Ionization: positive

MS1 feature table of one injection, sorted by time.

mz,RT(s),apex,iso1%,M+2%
625.631,1016,3.3e1,-,-
620.596,1016,1.3e2,-,-
850.244,1016,1.1e2,79,62
423.344,1016,1.0e2,-,-
381.315,1016,8.1e1,-,-
417.307,1016,5.9e1,-,-
382.324,1016,4.3e1,-,-
644.502,1017,8.0e1,-,-
631.503,1017,7.5e1,-,-
726.607,1017,7.3e1,-,-
682.587,1017,7.3e1,-,-
460.365,1017,5.9e1,-,-
561.475,1017,1.4e2,-,-
580.559,1017,1.3e2,-,-
424.355,1017,1.1e2,-,-
627.513,1017,1.1e2,-,-
558.471,1017,1.0e2,-,-
369.313,1017,5.5e1,-,-
354.281,1017,5.5e1,-,-
718.681,1017,5.3e1,-,-
336.286,1017,4.9e1,-,-
833.222,1017,4.4e1,-,-
359.232,1017,4.1e1,-,-
920.713,1017,3.9e1,-,-
462.387,1018,7.2e1,-,-
834.232,1018,5.4e1,-,-
557.092,1018,5.3e1,-,-
519.133,1018,4.6e1,-,-
383.328,1018,4.1e1,-,-
550.177,1018,9.7e1,-,-
540.527,1018,8.5e1,-,-
688.651,1018,6.3e1,-,-
749.554,1018,5.2e1,-,-
552.169,1018,4.5e1,-,-
182.186,1018,3.6e1,-,-
461.370,1019,1.2e2,-,-
483.381,1019,8.5e1,-,-
729.585,1019,6.8e1,-,-
409.347,1019,5.1e1,-,-
665.558,1019,4.9e1,-,-
704.533,1019,4.8e1,-,-
389.278,1019,4.2e1,-,-
215.124,1019,3.5e1,-,-
427.295,1019,3.5e1,-,-
585.467,1019,1.4e2,-,-
769.481,1019,1.3e2,57,-
789.456,1019,8.3e1,-,-
716.560,1019,5.8e1,-,-
313.231,1019,5.8e1,-,-
811.449,1019,3.8e1,-,-
549.484,1020,1.4e2,-,-
584.484,1020,1.3e2,-,-
523.476,1020,1.3e2,-,-
538.515,1020,1.2e2,-,-
690.666,1020,6.6e1,-,-
541.135,1020,6.0e1,-,-
832.628,1020,5.1e1,-,-
582.576,1020,8.6e1,-,-
497.472,1020,7.0e1,-,-
399.294,1020,5.4e1,-,-
504.419,1021,9.7e1,-,-
725.608,1021,7.0e1,-,-
408.346,1021,6.4e1,-,-
760.560,1021,4.5e1,-,-
574.488,1021,1.3e2,-,-
703.201,1021,1.2e2,-,-
583.490,1021,1.2e2,-,-
512.405,1021,1.2e2,-,-
577.520,1021,1.1e2,-,-
488.389,1021,7.1e1,-,-
739.602,1021,4.9e1,-,-
559.464,1022,1.3e2,-,-
704.205,1022,1.2e2,-,-
490.414,1022,8.1e1,-,-
458.356,1022,5.8e1,-,-
379.300,1022,1.2e2,-,-
568.465,1022,1.0e2,-,-
703.545,1022,9.6e1,-,-
701.575,1022,9.2e1,-,-
464.401,1022,9.0e1,-,-
371.293,1022,7.7e1,-,-
715.595,1022,7.4e1,-,-
921.702,1022,5.2e1,-,-
427.381,1022,5.1e1,-,-
793.574,1022,4.1e1,-,-
642.552,1023,1.3e2,-,-
506.440,1023,1.2e2,-,-
596.499,1023,1.1e2,-,-
478.406,1023,9.4e1,-,-
664.644,1023,9.3e1,-,-
667.537,1023,8.5e1,-,-
834.635,1023,7.0e1,-,-
446.338,1023,6.8e1,-,-
495.444,1023,1.3e2,-,-
558.463,1023,1.3e2,-,-
629.518,1023,1.3e2,-,-
648.624,1023,1.2e2,-,-
518.445,1023,1.2e2,-,-
641.535,1023,1.1e2,-,-
712.608,1023,1.0e2,-,-
